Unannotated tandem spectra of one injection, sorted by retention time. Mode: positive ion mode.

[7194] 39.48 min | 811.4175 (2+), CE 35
m/z;RelativeIntensity
666.075;20
666.896;4
680.081;65
680.987;11
722.612;13
723.381;5
728.517;5
736.623;100
737.465;21
788.156;12
793.449;5
994.478;5
1065.364;8
1066.377;6
1164.495;19
1165.437;14
1221.514;8
1222.543;10

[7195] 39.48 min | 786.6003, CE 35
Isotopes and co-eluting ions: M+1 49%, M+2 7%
m/z;RelativeIntensity
474.261;8
503.034;12
504.325;100
505.536;7
522.298;87
524.314;5
529.947;9
550.965;7
553.889;37
601.720;9
603.346;9
644.578;7
645.330;14
649.834;8
670.997;11
714.943;23
738.076;6
767.922;7

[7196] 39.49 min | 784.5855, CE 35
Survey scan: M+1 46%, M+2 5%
m/z;RelativeIntensity
337.117;30
443.200;16
445.421;17
502.548;34
503.572;35
504.445;100
520.302;88
596.549;19
600.691;22
601.589;39
642.374;46
643.541;33
723.226;30
725.522;17
727.905;61
738.774;20
760.797;48
761.939;15

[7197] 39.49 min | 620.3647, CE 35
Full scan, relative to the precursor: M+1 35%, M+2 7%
m/z;RelativeIntensity
423.053;8
487.175;2
529.235;3
533.339;8
561.193;100
589.173;8
593.296;28

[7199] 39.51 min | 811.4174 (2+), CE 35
m/z;RelativeIntensity
666.056;20
679.767;34
680.438;43
722.571;17
727.749;7
736.506;100
737.393;21
787.775;9
788.489;12
793.036;6
793.938;5
994.441;5
1065.296;7
1066.321;6
1164.469;19
1165.457;14
1221.510;7
1222.493;10

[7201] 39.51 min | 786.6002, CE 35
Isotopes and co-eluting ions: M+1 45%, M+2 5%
m/z;RelativeIntensity
314.199;11
485.595;7
501.813;4
502.766;8
503.837;31
504.463;100
522.444;86
523.449;11
525.327;5
601.484;5
602.206;10
603.313;17
623.996;5
645.611;12
665.816;16
670.395;5
681.451;9
725.600;6

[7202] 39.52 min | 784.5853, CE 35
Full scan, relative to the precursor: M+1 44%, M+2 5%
m/z;RelativeIntensity
386.174;44
501.213;14
502.483;81
503.367;43
504.328;100
520.398;35
522.261;18
578.616;10
600.547;35
601.496;29
643.625;18
658.321;9
709.298;33
724.215;94
725.472;30
740.509;12

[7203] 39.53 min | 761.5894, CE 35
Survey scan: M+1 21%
m/z;RelativeIntensity
398.375;12
476.401;29
478.279;53
479.575;19
496.576;34
497.475;48
504.250;43
505.498;48
560.933;42
576.423;39
578.355;24
619.414;13
663.521;13
681.516;26
687.404;24
707.222;30
737.060;24
738.425;100

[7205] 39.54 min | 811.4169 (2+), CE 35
m/z;RelativeIntensity
666.046;25
666.922;5
680.054;77
680.950;12
722.617;21
727.616;7
736.533;100
737.375;19
787.763;10
788.485;12
793.528;8
994.392;4
1065.368;8
1066.421;6
1164.413;24
1165.421;17
1221.485;9
1222.432;9

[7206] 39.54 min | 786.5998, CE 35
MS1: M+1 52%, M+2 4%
m/z;RelativeIntensity
401.316;8
443.465;13
445.989;6
497.926;5
502.710;17
504.364;100
505.091;5
506.527;13
520.075;8
522.336;67
553.246;7
603.535;10
624.055;8
633.185;18
644.308;12
645.579;5
725.644;8
726.497;6

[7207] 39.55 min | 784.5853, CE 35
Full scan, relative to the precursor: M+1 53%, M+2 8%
m/z;RelativeIntensity
350.228;27
359.261;16
502.396;100
504.311;68
520.482;98
521.236;21
522.033;15
527.209;13
599.571;12
600.471;40
617.083;34
641.557;73
642.815;45
643.550;51
685.924;14
724.413;44
730.601;21
766.347;24

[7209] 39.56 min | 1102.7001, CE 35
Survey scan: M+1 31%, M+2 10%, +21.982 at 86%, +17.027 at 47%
m/z;RelativeIntensity
339.152;12
485.272;20
486.225;21
487.340;8
504.168;7
607.180;13
608.217;10
647.228;29
648.243;34
665.251;100
666.276;97
746.308;7
892.504;12
971.519;7
989.309;7
1043.319;6
1044.290;29
1084.394;60

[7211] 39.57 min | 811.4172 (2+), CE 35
m/z;RelativeIntensity
665.804;14
666.520;16
679.716;34
680.350;33
680.985;11
722.311;9
722.980;10
727.664;6
736.541;100
737.375;20
787.795;8
788.558;12
793.078;6
1065.392;8
1164.461;20
1165.478;16
1221.476;10
1222.436;9

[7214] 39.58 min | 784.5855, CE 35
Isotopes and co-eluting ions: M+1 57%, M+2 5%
m/z;RelativeIntensity
420.372;19
448.320;7
498.858;8
500.280;12
502.254;63
504.213;39
520.672;81
522.247;26
555.880;57
587.090;9
600.773;20
604.526;24
643.084;100
724.294;66
724.984;5
734.579;8
766.138;24
767.297;9

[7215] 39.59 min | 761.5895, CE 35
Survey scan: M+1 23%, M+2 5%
m/z;RelativeIntensity
250.022;29
320.302;28
367.169;21
419.862;25
430.743;34
441.787;39
476.346;66
477.525;44
479.412;57
496.490;47
497.338;49
504.440;76
505.336;100
522.151;26
525.416;21
552.227;46
576.589;26
695.964;25

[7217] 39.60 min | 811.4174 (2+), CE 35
m/z;RelativeIntensity
666.016;42
680.043;100
680.896;24
722.653;25
723.469;9
727.771;15
736.230;89
736.928;98
788.073;27
788.943;9
793.504;15
994.411;7
1065.398;16
1066.448;12
1164.461;32
1165.525;20
1221.481;17
1222.539;11

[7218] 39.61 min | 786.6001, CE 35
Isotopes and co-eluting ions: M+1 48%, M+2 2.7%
m/z;RelativeIntensity
387.413;4
445.337;7
494.041;6
502.451;10
503.270;18
504.266;100
505.285;29
506.345;6
522.490;85
523.425;6
524.493;6
532.421;6
601.504;12
602.737;8
603.574;6
611.406;5
703.270;13
768.402;14

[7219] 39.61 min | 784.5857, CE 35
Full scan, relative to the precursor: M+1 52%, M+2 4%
m/z;RelativeIntensity
350.219;7
387.064;37
490.538;21
502.390;97
504.272;100
519.686;9
520.290;35
522.309;56
579.463;6
600.423;20
642.555;36
643.545;12
668.334;14
671.327;11
678.321;11
685.222;6
724.351;63
725.589;27

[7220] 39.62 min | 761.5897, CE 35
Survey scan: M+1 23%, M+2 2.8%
m/z;RelativeIntensity
313.146;49
337.028;14
345.714;23
363.324;20
450.262;18
453.257;21
470.395;16
478.443;100
479.383;61
496.128;25
504.315;66
505.402;91
506.255;17
523.536;36
525.030;92
576.380;23
648.348;27
716.346;16

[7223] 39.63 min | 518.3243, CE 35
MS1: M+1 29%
m/z;RelativeIntensity
184.184;38
500.331;100

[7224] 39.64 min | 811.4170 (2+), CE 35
m/z;RelativeIntensity
666.134;22
679.741;35
680.441;61
722.596;23
723.517;6
727.984;7
736.243;55
736.963;100
788.069;13
788.981;6
793.554;7
994.354;6
1065.394;7
1066.447;8
1164.428;24
1165.434;22
1221.528;9
1222.441;11

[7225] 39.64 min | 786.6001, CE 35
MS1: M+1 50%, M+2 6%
m/z;RelativeIntensity
444.249;9
446.520;11
448.118;6
504.298;100
505.866;6
521.888;19
522.528;43
549.093;56
575.430;11
578.132;44
594.591;14
601.631;9
603.619;5
644.788;7
645.492;4
679.297;7
726.322;24

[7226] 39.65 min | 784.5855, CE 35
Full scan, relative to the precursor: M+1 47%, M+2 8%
m/z;RelativeIntensity
478.799;22
501.525;12
502.333;78
504.124;100
520.363;51
521.822;35
522.657;17
563.968;19
568.593;40
599.237;12
600.451;52
601.691;13
643.319;10
668.474;11
723.131;40
724.300;10
725.345;21
766.218;31

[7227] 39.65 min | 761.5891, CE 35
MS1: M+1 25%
m/z;RelativeIntensity
319.347;15
478.325;57
479.278;49
481.161;17
496.364;72
497.287;65
501.417;21
504.286;30
505.319;46
506.219;21
522.043;12
524.387;21
525.541;22
602.298;20
608.709;16
716.596;100
717.475;9
729.755;57

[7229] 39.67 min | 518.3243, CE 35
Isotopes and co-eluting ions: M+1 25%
m/z;RelativeIntensity
184.156;39
500.268;100

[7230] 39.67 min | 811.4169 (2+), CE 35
m/z;RelativeIntensity
666.096;21
666.895;5
679.832;32
680.471;46
722.611;16
723.502;5
727.668;6
736.593;100
737.372;15
788.162;17
793.112;7
1065.370;9
1066.404;6
1164.454;18
1165.461;16
1166.581;5
1221.485;10
1222.498;11

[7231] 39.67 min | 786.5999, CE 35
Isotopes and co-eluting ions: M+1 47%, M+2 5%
m/z;RelativeIntensity
380.462;7
492.123;14
504.369;100
505.174;9
505.871;15
521.024;7
522.302;35
523.465;20
531.904;9
594.248;16
601.293;14
603.430;11
612.543;6
644.368;9
645.657;10
671.868;35
681.069;9
749.882;9

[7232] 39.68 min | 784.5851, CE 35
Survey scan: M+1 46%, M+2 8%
m/z;RelativeIntensity
345.339;10
382.445;16
502.477;100
504.230;89
520.513;53
522.454;70
535.288;13
553.112;90
560.416;24
610.343;18
642.501;30
643.117;21
643.757;10
671.546;12
697.553;9
723.782;36
724.751;36
758.300;10

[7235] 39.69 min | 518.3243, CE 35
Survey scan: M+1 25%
m/z;RelativeIntensity
184.174;37
500.305;100

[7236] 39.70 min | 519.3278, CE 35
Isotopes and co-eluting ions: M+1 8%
m/z;RelativeIntensity
184.047;46
185.099;8
500.352;33
501.304;100

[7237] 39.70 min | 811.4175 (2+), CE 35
m/z;RelativeIntensity
666.124;21
667.005;5
680.060;76
680.958;11
722.331;8
723.050;13
727.677;5
736.545;100
737.401;20
787.787;9
788.492;9
793.112;7
1065.349;8
1066.356;7
1164.481;19
1165.479;17
1221.462;10
1222.442;7

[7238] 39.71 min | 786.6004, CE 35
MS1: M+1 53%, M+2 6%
m/z;RelativeIntensity
363.928;6
485.500;15
503.204;10
504.272;100
506.458;4
521.748;4
522.428;24
523.242;5
524.168;13
603.425;16
678.553;4
708.719;23
743.663;5
768.088;2

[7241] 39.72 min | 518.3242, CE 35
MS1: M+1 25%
m/z;RelativeIntensity
184.097;37
500.246;100

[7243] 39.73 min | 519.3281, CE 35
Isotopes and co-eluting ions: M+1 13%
m/z;RelativeIntensity
184.086;42
185.081;10
500.360;48
501.346;100

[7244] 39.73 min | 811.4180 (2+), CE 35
m/z;RelativeIntensity
308.229;6
665.763;18
666.449;20
680.045;100
680.902;24
722.336;9
723.025;17
736.241;64
736.949;100
788.121;19
793.568;11
1065.417;12
1066.359;11
1164.471;28
1165.471;20
1166.439;6
1221.427;12
1222.446;14

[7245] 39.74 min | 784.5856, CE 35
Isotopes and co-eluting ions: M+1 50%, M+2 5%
m/z;RelativeIntensity
359.163;10
415.504;12
449.252;10
502.345;38
504.460;89
520.419;100
522.293;48
593.480;16
600.485;63
642.170;69
643.410;51
671.136;16
686.261;11
690.115;10
701.799;17
724.523;47
757.286;37
766.298;18

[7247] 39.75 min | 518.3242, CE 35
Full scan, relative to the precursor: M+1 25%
m/z;RelativeIntensity
184.050;36
500.285;100

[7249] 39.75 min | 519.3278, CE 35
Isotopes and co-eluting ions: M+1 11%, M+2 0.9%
m/z;RelativeIntensity
184.120;41
185.129;8
500.384;42
501.299;100

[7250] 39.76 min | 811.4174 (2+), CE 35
m/z;RelativeIntensity
666.078;21
680.022;67
680.893;14
722.731;23
727.710;5
736.589;100
737.463;14
787.771;6
788.447;11
793.207;6
794.066;5
994.329;4
1065.362;8
1066.393;7
1164.482;19
1165.494;17
1221.405;9
1222.459;9

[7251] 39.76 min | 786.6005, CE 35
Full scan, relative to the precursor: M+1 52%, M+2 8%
m/z;RelativeIntensity
367.091;5
502.867;11
504.297;100
505.530;17
506.662;11
511.518;5
520.178;8
522.191;62
523.295;11
575.277;15
602.395;8
603.496;6
608.937;5
645.575;4
670.972;10
708.809;10
726.309;6
739.825;6

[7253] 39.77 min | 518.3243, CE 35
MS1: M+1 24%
m/z;RelativeIntensity
184.176;37
500.318;100

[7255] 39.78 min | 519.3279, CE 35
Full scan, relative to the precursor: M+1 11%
m/z;RelativeIntensity
184.132;40
185.109;7
500.327;35
501.406;100

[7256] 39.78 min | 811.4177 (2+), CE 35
m/z;RelativeIntensity
308.213;3
666.032;25
679.757;42
680.477;36
722.568;18
727.750;5
736.565;100
737.408;15
788.094;14
793.520;8
994.359;5
1065.360;11
1066.392;5
1164.476;20
1165.510;15
1166.487;4
1221.453;11
1222.484;8

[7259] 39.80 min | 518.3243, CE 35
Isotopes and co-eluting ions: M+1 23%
m/z;RelativeIntensity
184.061;38
500.261;100

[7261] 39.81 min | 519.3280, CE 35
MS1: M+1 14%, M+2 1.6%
m/z;RelativeIntensity
184.124;39
185.079;8
500.349;31
501.279;100

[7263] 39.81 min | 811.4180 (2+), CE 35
m/z;RelativeIntensity
665.754;20
666.489;21
680.012;100
680.917;20
722.343;15
723.011;15
727.679;11
736.308;81
736.975;100
787.856;15
788.479;18
793.532;14
1065.355;14
1066.331;8
1164.462;33
1165.495;22
1221.557;16
1222.486;12

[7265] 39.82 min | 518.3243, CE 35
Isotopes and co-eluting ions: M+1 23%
m/z;RelativeIntensity
184.188;34
500.235;100

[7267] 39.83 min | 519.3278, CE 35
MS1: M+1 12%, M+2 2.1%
m/z;RelativeIntensity
184.065;43
185.152;9
500.296;33
501.382;100

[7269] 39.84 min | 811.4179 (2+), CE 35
m/z;RelativeIntensity
666.049;37
680.069;100
680.987;18
722.370;14
723.064;22
727.966;8
736.289;76
736.989;99
788.091;23
788.937;10
793.542;12
994.385;9
1065.395;14
1066.413;10
1164.470;29
1165.500;19
1221.470;17
1222.489;14

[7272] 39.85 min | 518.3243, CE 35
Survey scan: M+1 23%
m/z;RelativeIntensity
184.208;37
500.283;100

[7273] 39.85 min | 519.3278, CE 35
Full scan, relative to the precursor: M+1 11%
m/z;RelativeIntensity
184.110;46
185.160;10
500.376;47
501.406;100

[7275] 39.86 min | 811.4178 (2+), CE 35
m/z;RelativeIntensity
666.075;22
680.058;67
680.997;12
722.340;10
723.095;12
727.660;7
736.582;100
737.430;16
788.026;14
788.813;6
793.134;8
794.043;6
1065.417;11
1066.458;5
1164.425;19
1165.465;15
1221.488;10
1222.486;8

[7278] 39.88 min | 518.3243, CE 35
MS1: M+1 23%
m/z;RelativeIntensity
184.096;36
500.393;100

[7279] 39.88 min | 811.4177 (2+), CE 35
m/z;RelativeIntensity
666.071;23
666.898;6
680.078;76
680.977;17
722.647;20
727.570;7
736.605;100
737.302;22
788.100;21
793.085;10
793.938;8
1065.400;9
1066.382;9
1164.449;20
1165.452;21
1221.489;10
1222.459;12
1223.394;6

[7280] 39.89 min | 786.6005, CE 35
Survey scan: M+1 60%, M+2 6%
m/z;RelativeIntensity
445.919;11
500.318;4
502.225;11
504.320;89
505.193;15
506.615;4
522.330;100
602.493;8
603.486;14
644.287;13
671.611;24
684.304;6
753.607;23

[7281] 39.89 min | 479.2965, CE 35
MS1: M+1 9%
m/z;RelativeIntensity
337.228;100
338.305;9
460.079;4

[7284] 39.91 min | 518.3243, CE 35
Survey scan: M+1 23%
m/z;RelativeIntensity
184.184;40
500.289;100

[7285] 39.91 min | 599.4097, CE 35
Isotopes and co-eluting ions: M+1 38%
m/z;RelativeIntensity
203.249;14
207.146;8
209.257;6
221.215;100
247.240;14
287.260;8
299.144;18
365.324;9
373.153;9
391.322;33
419.395;15
425.277;7
427.282;28
453.302;7
507.382;27
543.308;8
563.397;7
581.302;37

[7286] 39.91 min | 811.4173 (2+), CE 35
m/z;RelativeIntensity
665.874;13
666.491;17
679.725;34
680.441;48
722.623;19
727.690;6
736.579;100
737.420;24
788.079;19
793.276;6
794.104;6
1065.374;6
1066.438;7
1164.435;20
1165.407;18
1166.418;6
1221.461;10
1222.507;10

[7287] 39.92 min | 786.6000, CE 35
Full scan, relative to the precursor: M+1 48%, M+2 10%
m/z;RelativeIntensity
325.312;7
446.269;10
502.468;7
504.305;100
505.354;22
522.261;55
601.225;6
602.214;22
603.401;18
645.002;11
658.488;9
661.624;5
664.607;5
673.287;13
696.963;9
743.204;4
758.169;4
768.468;11

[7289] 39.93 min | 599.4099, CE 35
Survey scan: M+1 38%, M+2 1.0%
m/z;RelativeIntensity
203.179;16
209.174;8
211.224;9
221.202;100
247.306;13
287.112;8
299.255;20
347.277;7
365.198;8
373.337;7
391.228;42
419.346;18
427.274;28
441.262;10
453.316;7
507.262;34
563.409;8
581.303;39

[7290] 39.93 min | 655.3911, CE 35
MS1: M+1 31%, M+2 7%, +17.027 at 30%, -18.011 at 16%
m/z;RelativeIntensity
229.152;6
259.970;9
297.937;11
382.189;14
425.130;10
435.903;8
443.387;22
505.752;13
546.866;28
548.307;15
596.501;25
608.966;14
611.492;29
623.195;100
637.095;9
638.339;10

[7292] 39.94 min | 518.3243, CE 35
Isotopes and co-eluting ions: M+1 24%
m/z;RelativeIntensity
184.023;38
500.286;100

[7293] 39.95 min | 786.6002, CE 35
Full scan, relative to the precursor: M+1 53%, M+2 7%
m/z;RelativeIntensity
321.247;10
343.171;9
502.063;13
503.147;7
504.331;100
505.443;8
506.446;13
520.098;7
522.462;44
524.277;11
602.631;6
603.443;13
624.273;11
644.345;29
645.503;11
680.277;12
756.360;11
768.482;17

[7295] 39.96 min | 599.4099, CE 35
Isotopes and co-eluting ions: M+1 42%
m/z;RelativeIntensity
203.248;14
209.157;7
211.249;8
221.150;100
247.152;9
287.249;7
299.217;14
365.331;7
373.281;6
391.326;28
419.312;13
427.381;25
441.263;6
506.777;7
507.419;23
525.241;6
563.397;9
581.412;35

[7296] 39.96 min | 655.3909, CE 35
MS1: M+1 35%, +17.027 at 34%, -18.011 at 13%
m/z;RelativeIntensity
289.284;36
319.355;14
366.336;13
371.315;18
387.361;21
443.434;12
529.605;45
533.561;9
544.124;14
596.293;47
609.037;13
619.708;13
623.299;47
624.329;32
636.527;51
637.613;100

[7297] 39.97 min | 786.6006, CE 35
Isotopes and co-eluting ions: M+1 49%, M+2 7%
m/z;RelativeIntensity
359.018;9
387.357;8
473.049;14
476.341;5
504.391;100
505.306;17
521.436;17
522.403;72
525.414;4
585.218;10
596.186;7
597.533;20
603.298;5
644.356;17
674.194;6
679.838;5
693.892;15

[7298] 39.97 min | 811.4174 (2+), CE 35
m/z;RelativeIntensity
666.057;26
680.039;100
680.975;15
722.565;28
728.058;9
736.275;78
736.977;82
788.050;24
788.946;6
793.047;9
793.835;6
994.449;6
1065.405;12
1066.455;6
1164.412;24
1165.451;22
1221.607;17
1222.557;10

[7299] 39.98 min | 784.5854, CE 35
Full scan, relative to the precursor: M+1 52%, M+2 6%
m/z;RelativeIntensity
266.154;21
326.809;37
476.261;18
490.067;20
502.442;81
504.326;72
520.291;100
522.329;35
593.482;16
601.546;42
610.448;20
642.422;50
643.486;15
687.557;18
702.268;16
724.327;64
725.149;46
766.406;38

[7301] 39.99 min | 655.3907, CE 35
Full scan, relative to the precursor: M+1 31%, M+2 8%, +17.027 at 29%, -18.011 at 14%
m/z;RelativeIntensity
249.112;12
317.959;11
455.090;11
521.472;45
542.437;100
575.273;23
579.030;26
635.698;16
636.445;82
637.309;27
638.182;15

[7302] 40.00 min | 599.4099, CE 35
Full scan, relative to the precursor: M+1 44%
m/z;RelativeIntensity
203.207;17
209.210;7
211.106;7
221.223;100
247.114;12
287.217;6
299.151;17
301.346;6
311.184;7
365.228;7
373.333;10
391.350;33
419.279;13
427.374;29
453.326;10
507.143;30
563.451;10
581.407;41

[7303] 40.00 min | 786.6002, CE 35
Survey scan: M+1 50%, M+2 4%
m/z;RelativeIntensity
364.910;3
479.172;4
490.253;3
504.462;100
505.453;11
522.184;31
523.135;8
601.663;3
627.542;5
645.442;8
669.267;3
680.408;5
684.551;8

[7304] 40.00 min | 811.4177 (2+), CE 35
m/z;RelativeIntensity
666.125;23
680.032;70
680.912;13
722.362;7
722.990;12
727.663;5
736.571;100
737.457;22
787.798;10
788.540;15
793.067;8
794.050;5
1065.400;8
1066.413;7
1164.440;19
1165.411;16
1221.414;9
1222.557;10

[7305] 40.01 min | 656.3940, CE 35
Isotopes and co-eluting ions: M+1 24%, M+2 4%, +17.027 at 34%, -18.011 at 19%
m/z;RelativeIntensity
223.039;20
345.229;32
383.204;14
444.341;10
457.293;10
540.674;17
544.054;41
587.484;34
596.058;9
610.472;13
638.915;100

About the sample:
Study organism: Spinacia oleracea
MS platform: LTQ-FT (Thermo Fisher Scientific)
Sample: cultivar: Nihon; treatment: UV cut film; tissue: leaf; organism: Spinacia oleracea
Accession: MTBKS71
